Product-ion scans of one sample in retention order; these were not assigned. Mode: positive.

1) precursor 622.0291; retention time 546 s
125.002:6  184.073:55  227.928:2  229.927:2
243.940:2  245.940:2  267.942:4  269.942:2
274.934:2  329.957:3  331.952:4  457.982:2
475.987:3  477.989:4  540.005:6  558.012:2
620.393:29  622.029:100

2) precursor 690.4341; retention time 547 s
86.100:4  125.001:7  184.074:100  501.358:3
690.435:33

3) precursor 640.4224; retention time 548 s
95.088:8  104.107:10  126.023:60  143.081:10
147.115:10  171.120:9  184.075:100  185.080:14
208.064:13  209.138:10  239.176:13  355.257:24
462.263:24  471.702:11  480.280:80  481.281:32
482.281:10  498.299:17  637.394:22  638.413:11
638.447:23  640.421:10

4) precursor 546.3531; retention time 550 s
86.098:9  104.108:67  105.111:3  146.982:8
162.949:6  184.073:4  198.966:3  341.306:7
342.306:2  487.280:50  488.282:10  489.290:2
506.359:4  513.799:3  543.346:32  543.844:25
544.346:14  544.849:6  546.352:100

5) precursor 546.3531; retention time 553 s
89.065:5  104.109:35  146.983:26  166.941:9
286.939:6  323.088:5  324.173:6  330.056:5
341.311:18  374.262:6  436.223:7  453.238:5
474.774:10  476.027:7  481.804:6  487.282:45
488.284:10  510.255:6  526.994:6  543.344:16
544.307:6  546.350:100

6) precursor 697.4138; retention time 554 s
125.002:4  133.088:2  139.084:1  184.074:13
185.080:5  197.074:2  225.043:2  254.982:1
257.133:1  270.249:2  287.103:2  359.162:2
361.198:1  447.207:1  458.651:1  566.358:1
625.322:2  635.698:1  676.364:2  693.469:2
694.451:4  697.413:100

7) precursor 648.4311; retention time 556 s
89.060:8  121.064:6  125.002:4  133.089:4
165.089:8  184.074:100  185.078:6  206.111:3
233.190:6  277.221:9  322.259:4  491.291:3
574.613:4  581.297:4  646.407:50  648.429:77

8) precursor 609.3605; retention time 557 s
86.093:1  133.087:1  140.042:1  184.075:10
233.189:1  245.232:1  271.150:1  279.081:1
383.187:1  390.091:1  458.232:1  466.348:1
472.741:1  521.171:1  563.355:1  566.135:1
567.315:1  606.351:2  606.430:2  607.320:2
607.428:2  609.360:100

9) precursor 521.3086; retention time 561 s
86.099:3  104.110:6  125.000:1  149.096:2
160.100:1  184.075:15  239.072:1  256.093:1
325.152:2  329.657:2  337.203:2  346.940:1
388.722:1  407.225:1  459.231:1  469.171:1
478.320:2  498.493:2  498.988:2  518.322:2
519.361:2  521.307:100

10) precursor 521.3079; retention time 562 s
104.107:4  115.961:1  125.001:3  151.147:1
184.074:15  186.017:1  193.127:1  213.017:1
227.098:2  228.907:2  258.129:2  409.203:2
436.103:1  439.841:1  456.320:1  460.900:2
473.228:1  475.310:2  478.340:3  498.496:3
510.355:1  521.307:100

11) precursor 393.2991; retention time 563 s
89.058:7  104.106:8  121.099:9  184.074:15
190.959:7  197.010:9  199.005:8  203.038:8
228.111:7  273.095:7  276.104:9  291.201:8
304.017:7  304.160:11  306.075:9  317.124:7
347.199:9  359.283:9  368.291:9  369.077:8
391.201:9  393.300:100

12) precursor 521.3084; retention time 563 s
104.108:8  125.001:6  150.966:2  163.018:2
184.074:12  185.081:2  241.054:2  245.038:3
247.036:2  274.921:3  281.989:4  301.141:2
335.225:2  337.021:2  475.300:2  478.329:3
498.990:2  506.370:2  507.491:5  513.295:3
514.127:2  521.308:100

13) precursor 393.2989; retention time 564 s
81.071:6  113.135:8  125.000:8  177.009:6
184.076:6  215.102:9  223.009:6  226.022:6
229.080:7  251.223:6  271.168:7  282.137:9
300.984:7  326.265:6  339.159:6  341.012:7
359.282:9  368.288:7  376.221:8  380.694:7
391.268:8  393.297:100

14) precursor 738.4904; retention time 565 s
104.109:5  109.100:5  124.999:12  133.085:11
184.075:100  270.896:5  278.099:5  283.268:6
305.161:5  307.259:6  310.288:5  393.299:4
437.239:7  477.383:5  484.969:5  499.362:5
598.520:4  611.356:6  688.461:22  689.458:11
736.500:9  736.939:5

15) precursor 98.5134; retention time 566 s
87.006:100  88.005:19  96.010:69  97.008:19

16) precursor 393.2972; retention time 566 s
83.084:5  86.097:6  123.081:8  163.018:8
240.919:5  248.048:6  254.100:5  259.026:6
263.128:6  277.075:7  281.177:5  295.195:9
295.261:8  296.111:6  300.989:6  307.156:5
331.141:5  335.220:8  347.198:6  350.904:6
380.191:8  393.299:100

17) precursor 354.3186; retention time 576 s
83.086:19  84.963:14  95.015:22  95.085:13
131.091:37  133.091:13  139.075:13  148.080:14
158.112:18  180.083:18  182.009:14  206.990:15
233.138:15  239.038:15  252.057:14  313.296:37
331.302:100  332.314:43  336.146:14  336.222:25
349.316:21  354.320:50

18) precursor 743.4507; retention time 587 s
89.060:5  133.085:6  177.110:5  184.073:29
189.046:3  221.139:2  265.255:5  287.149:3
305.152:3  309.280:30  310.286:4  319.194:3
375.205:4  437.237:4  555.633:2  732.454:11
740.438:3  740.937:4  740.971:4  741.438:4
741.941:3  743.447:100

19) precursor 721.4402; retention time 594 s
87.044:3  89.061:5  125.001:10  133.086:11
151.095:3  175.096:3  177.112:4  184.074:81
186.078:5  261.136:4  287.150:4  288.149:3
309.279:35  310.281:7  459.287:3  465.356:5
710.442:5  710.945:5  718.461:33  718.927:3
719.472:14  721.432:100

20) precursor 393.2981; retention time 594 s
101.056:7  107.089:8  123.081:11  149.023:29
198.993:10  221.228:10  221.921:9  261.042:10
271.130:7  272.123:12  279.066:7  281.178:8
294.136:9  303.175:10  331.178:9  336.197:11
337.196:8  337.237:8  338.231:10  354.176:9
357.009:10  393.299:100

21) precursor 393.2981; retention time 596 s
139.005:9  149.025:15  163.020:9  168.066:9
184.071:9  231.010:13  235.086:8  273.188:9
274.894:9  304.181:8  311.927:8  316.817:8
317.184:28  321.052:8  349.115:10  359.278:8
360.029:10  368.789:9  382.053:10  391.153:10
391.315:8  393.298:100

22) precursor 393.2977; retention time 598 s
106.965:7  140.069:5  181.083:5  184.068:7
216.926:4  222.153:6  224.203:6  225.014:6
234.848:4  257.045:5  259.167:6  273.051:5
293.363:5  317.116:4  339.186:8  350.284:6
360.271:6  364.166:4  378.008:5  391.208:6
391.313:12  393.299:100

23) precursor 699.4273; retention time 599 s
123.040:8  133.088:9  169.045:7  184.074:100
185.076:7  278.025:6  302.919:5  309.282:31
337.203:5  371.202:5  437.237:7  439.347:10
515.363:11  519.359:6  639.355:5  643.363:6
679.427:7  689.433:7  696.414:6  696.932:9
697.414:21  699.422:72

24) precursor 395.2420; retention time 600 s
83.026:5  85.105:5  104.110:4  125.003:5
184.073:7  186.123:5  208.967:7  214.941:5
224.118:5  225.081:5  253.140:5  319.194:8
337.201:16  340.174:5  347.182:5  348.900:5
375.175:5  376.099:5  393.222:47  393.261:10
393.300:85  395.239:100

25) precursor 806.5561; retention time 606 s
125.000:5  184.074:100  185.076:5  804.544:8
806.559:24

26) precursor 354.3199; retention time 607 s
75.019:11  95.016:14  97.109:12  99.060:14
117.074:20  121.071:12  131.089:18  133.061:12
184.072:26  203.024:22  269.109:11  295.281:11
309.135:13  311.194:12  313.295:19  314.294:14
329.171:14  329.284:18  331.306:100  332.302:25
349.310:17  354.318:37

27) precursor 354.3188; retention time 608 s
93.040:17  97.102:12  99.062:16  111.066:14
117.073:23  130.998:10  142.125:9  143.004:12
184.080:15  185.015:10  213.126:11  227.060:11
253.175:13  313.297:55  314.283:13  325.908:10
329.163:11  329.203:10  331.171:13  331.302:100
332.305:63  354.316:38

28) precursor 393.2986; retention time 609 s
83.081:7  139.075:8  149.025:13  161.976:7
168.977:7  207.841:7  212.143:6  231.144:8
237.107:7  240.157:8  298.194:8  312.675:6
338.027:6  351.066:7  354.155:6  356.868:7
362.804:8  368.294:6  370.285:7  391.210:10
391.250:6  393.296:100

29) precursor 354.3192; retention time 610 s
75.028:10  77.006:9  107.051:12  117.075:7
120.058:6  131.092:7  145.112:7  147.082:13
149.099:7  184.072:10  234.055:7  264.271:7
267.276:6  299.153:7  311.196:7  313.293:44
331.305:100  332.310:20  333.309:6  349.316:10
352.310:6  354.319:57

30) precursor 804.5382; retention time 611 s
86.097:4  125.000:7  184.074:100  185.078:7
802.524:7  804.538:12

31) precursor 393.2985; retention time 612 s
83.085:6  119.077:4  125.062:4  141.088:4
149.012:5  155.083:6  156.997:6  162.111:6
163.001:4  184.075:8  223.140:5  235.048:6
247.934:4  313.215:6  313.264:5  345.161:4
350.198:8  350.767:5  351.281:5  352.092:5
391.161:15  393.297:100

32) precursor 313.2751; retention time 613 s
75.028:11  121.103:14  123.080:14  131.092:11
137.062:17  139.013:11  139.111:15  166.159:11
179.013:14  183.070:18  186.012:12  207.097:14
209.130:13  215.043:12  221.063:10  226.184:14
242.163:13  281.248:16  308.894:11  311.187:12
311.232:30  313.273:100

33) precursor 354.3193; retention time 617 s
83.083:9  85.047:13  86.100:10  93.036:7
99.065:11  101.043:8  131.091:10  143.118:7
147.083:21  184.076:15  228.069:7  230.136:8
265.256:18  280.260:9  297.164:10  313.295:39
318.207:8  331.304:100  332.305:36  339.293:9
349.313:7  354.317:32

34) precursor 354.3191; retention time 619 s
75.026:14  77.008:12  93.040:6  99.065:19
101.043:6  111.048:7  113.081:7  123.043:8
125.132:7  129.072:14  131.090:14  138.141:6
197.168:6  205.120:6  228.192:7  295.277:6
313.293:21  314.295:7  331.305:100  332.307:28
349.319:15  354.317:40

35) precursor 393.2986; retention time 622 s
89.972:3  138.992:3  141.986:4  165.070:5
184.072:10  187.157:4  197.048:4  208.021:4
209.077:3  228.036:4  251.909:4  265.106:4
267.116:3  301.247:5  304.303:3  313.277:4
315.769:4  331.154:5  364.211:5  385.779:3
391.238:3  393.301:100

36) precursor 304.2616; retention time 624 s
83.086:1  93.073:1  97.069:1  97.853:1
138.136:1  144.129:1  151.073:1  161.123:1
169.099:1  177.166:1  181.122:1  189.044:1
198.853:1  205.118:1  212.230:1  213.092:1
223.091:1  236.000:1  243.903:1  264.242:1
304.262:100

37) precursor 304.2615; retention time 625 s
83.932:12  85.064:15  91.055:14  95.088:12
109.100:12  115.078:16  131.004:9  137.129:15
151.150:14  169.086:15  205.161:12  209.866:9
212.232:13  216.872:9  263.055:7  302.170:8
302.246:8  304.260:100

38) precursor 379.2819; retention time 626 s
94.033:5  125.062:7  134.024:5  151.980:4
176.062:7  184.073:5  193.959:5  200.995:5
245.062:7  255.941:5  263.122:5  291.123:6
293.132:4  303.323:5  316.210:5  336.175:11
337.214:13  339.166:6  350.145:4  356.176:4
377.191:4  379.283:100

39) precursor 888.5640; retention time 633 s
86.099:4  104.108:4  118.079:4  123.119:4
125.000:13  184.074:100  185.078:13  186.084:6
187.078:3  338.125:3  341.303:8  522.306:4
532.349:4  625.520:6  626.522:5  627.532:37
628.543:16  629.545:4  832.508:3  870.569:5
886.538:5  888.565:15

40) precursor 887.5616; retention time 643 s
86.096:7  91.053:5  93.072:13  124.999:22
135.126:5  163.019:8  166.065:8  184.073:100
185.080:11  339.282:6  341.305:13  342.322:5
384.056:6  502.329:7  594.238:5  625.518:9
627.538:50  628.533:42  629.536:6  866.561:5
884.522:8  885.505:6

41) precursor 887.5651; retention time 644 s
120.090:5  125.001:12  133.099:6  159.119:5
184.075:100  185.080:12  203.178:6  240.100:5
260.089:5  270.056:4  277.964:6  341.308:20
342.304:5  466.371:4  625.512:6  627.536:57
628.541:13  629.534:5  843.926:5  843.978:8
883.595:5  885.537:5

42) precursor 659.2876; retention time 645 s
89.058:27  114.971:15  117.078:16  123.041:18
126.001:22  136.064:30  154.962:17  169.066:15
178.975:14  187.047:18  193.077:15  195.106:19
259.202:17  295.134:20  343.190:15  380.152:17
419.172:19  478.331:14  514.815:18  545.156:15
591.350:15  659.292:100

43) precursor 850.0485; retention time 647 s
125.004:4  184.074:100  185.077:10  563.971:4
667.454:5  668.457:5  669.470:6  675.979:4
808.000:33  809.004:9  846.544:4  847.541:5
850.060:5

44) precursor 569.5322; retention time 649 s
97.100:2  99.066:2  117.034:2  177.094:2
184.074:2  215.022:3  239.241:2  265.238:1
303.267:2  313.300:1  315.301:2  317.251:2
357.165:1  376.918:1  387.137:2  440.290:1
478.337:6  507.460:2  551.519:4  566.342:1
567.333:2  569.534:100

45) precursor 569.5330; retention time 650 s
83.088:4  99.064:5  113.080:5  123.039:2
171.104:4  215.019:2  271.145:3  282.274:2
315.242:4  317.249:7  331.300:2  369.156:3
404.127:3  413.851:3  447.756:3  478.333:10
479.339:4  551.515:5  566.316:3  566.364:5
567.351:3  569.534:100

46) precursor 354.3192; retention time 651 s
77.007:20  79.022:7  95.019:13  99.062:10
103.059:8  111.066:6  111.119:4  113.078:12
117.072:7  121.108:5  132.100:6  137.060:5
165.070:5  297.135:5  313.292:32  316.743:5
331.304:100  332.307:27  333.300:6  335.297:7
349.313:9  354.319:38

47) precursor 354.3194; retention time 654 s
75.029:9  77.006:11  79.023:6  89.046:8
99.063:7  111.118:5  113.078:5  115.059:4
117.074:11  129.072:6  131.090:10  132.092:7
147.084:13  163.142:4  279.120:5  313.292:22
331.303:100  332.308:19  333.306:5  349.312:6
350.316:7  354.315:39

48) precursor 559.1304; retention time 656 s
86.097:2  92.065:2  140.075:2  147.074:2
198.076:2  209.120:2  223.064:7  224.066:2
225.049:6  231.928:2  251.171:2  256.235:2
285.009:3  287.007:2  301.053:2  358.702:2
359.062:2  372.106:3  373.098:4  502.327:2
531.370:2  559.132:100

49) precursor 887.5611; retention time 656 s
91.061:5  119.085:8  125.001:7  184.074:100
185.077:6  190.169:4  203.183:6  204.183:5
246.904:4  267.261:5  269.232:5  277.971:9
284.008:4  337.398:6  341.306:14  627.533:87
628.536:25  629.550:4  842.438:5  843.981:6
884.609:4  885.585:8

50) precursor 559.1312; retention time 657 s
123.043:4  148.903:2  209.037:2  223.061:3
225.045:2  250.016:2  253.088:2  271.250:2
283.059:3  287.010:2  299.076:3  357.081:3
358.059:2  359.053:2  360.190:2  371.100:2
372.102:2  373.096:5  374.098:3  419.255:2
420.245:2  559.132:100

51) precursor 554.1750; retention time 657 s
123.043:11  207.033:54  223.064:83  224.066:35
225.042:41  267.007:15  281.054:16  283.040:13
285.010:24  286.002:15  297.083:24  299.062:38
355.069:27  356.065:23  357.073:12  358.074:11
371.103:100  372.104:52  373.097:24  374.105:12
478.326:14  551.628:12

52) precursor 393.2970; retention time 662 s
168.951:10  174.985:8  181.030:6  184.074:18
213.031:7  217.121:9  221.074:7  239.087:7
257.916:8  267.058:7  267.089:8  277.816:7
281.165:9  294.131:8  303.098:9  308.193:10
337.162:10  354.179:6  360.027:6  367.201:8
391.149:6  393.300:100

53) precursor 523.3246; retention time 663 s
83.087:1  109.066:2  123.083:1  157.102:1
161.094:1  165.085:1  167.056:2  198.938:1
261.989:2  269.115:2  309.142:1  347.246:2
394.193:1  409.172:1  418.982:1  439.186:1
465.250:2  494.701:1  520.222:2  521.203:1
521.308:32  523.323:100

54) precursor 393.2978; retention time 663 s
84.960:4  160.889:5  177.092:5  197.078:7
202.131:8  220.934:5  233.142:7  239.059:6
240.170:5  333.137:7  335.186:4  345.939:6
349.265:10  353.299:6  359.277:6  369.287:10
370.810:4  378.167:6  380.325:5  387.223:6
387.870:5  393.298:100

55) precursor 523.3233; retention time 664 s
104.107:1  137.056:1  137.102:1  138.054:2
139.148:1  178.884:1  184.068:2  195.068:1
205.080:1  225.000:1  279.129:1  285.060:1
300.063:1  307.145:1  310.104:1  333.159:1
395.297:1  414.771:1  463.707:1  502.216:2
521.308:12  523.323:100

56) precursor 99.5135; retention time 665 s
79.002:17  87.003:19  88.008:95  89.004:19
96.010:12  96.992:18  97.010:100  98.006:22

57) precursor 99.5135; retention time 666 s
79.057:14  83.998:25  88.005:100  90.949:13
96.013:24  96.893:5  97.009:64

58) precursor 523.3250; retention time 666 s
173.998:4  195.101:3  335.232:3  465.247:3
521.256:5  521.309:100  521.377:5  523.322:24

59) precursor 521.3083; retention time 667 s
86.097:3  113.063:3  132.975:4  173.089:3
181.085:3  214.102:4  216.002:3  228.098:3
285.011:4  296.335:3  341.402:3  353.156:3
387.123:3  391.160:3  422.173:4  462.220:3
464.263:3  466.242:3  474.343:3  482.295:3
504.348:3  521.310:100

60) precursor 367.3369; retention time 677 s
97.067:7  107.083:7  117.072:12  119.088:8
129.072:13  133.102:15  143.928:7  145.102:16
147.114:7  159.119:20  161.138:11  173.140:12
181.091:14  181.194:8  184.076:7  185.011:7
204.063:8  214.164:11  241.191:15  251.200:7
273.256:8  367.335:100

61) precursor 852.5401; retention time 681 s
86.096:3  125.001:5  184.074:100  185.077:6
808.000:10  809.004:6  850.053:4  852.539:28

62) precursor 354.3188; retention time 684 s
75.024:7  89.042:10  93.036:7  95.016:5
99.063:17  101.043:10  111.062:10  113.079:7
117.075:4  121.067:6  131.092:4  147.085:15
246.234:6  295.284:12  296.285:6  313.290:17
314.296:8  320.749:4  331.303:100  332.304:19
349.320:18  354.320:39

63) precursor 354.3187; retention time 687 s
75.029:5  77.007:20  99.063:5  101.041:5
107.052:5  113.079:10  118.077:4  121.071:4
131.089:12  147.085:8  149.097:4  295.279:9
313.293:17  314.293:3  331.303:100  332.308:17
349.317:7  354.317:32

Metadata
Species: Mus musculus
Instrument: maXis 4G
Preparation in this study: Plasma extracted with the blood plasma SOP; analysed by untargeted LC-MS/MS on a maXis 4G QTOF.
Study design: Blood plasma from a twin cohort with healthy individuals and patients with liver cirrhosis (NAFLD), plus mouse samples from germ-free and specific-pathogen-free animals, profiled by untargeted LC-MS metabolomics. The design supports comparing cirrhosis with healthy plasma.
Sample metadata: group: germ-free mouse
Study: Nobel twin study blood plasma
Tags: blood, serum, twins, NAFLD, Cirrhosis
MassIVE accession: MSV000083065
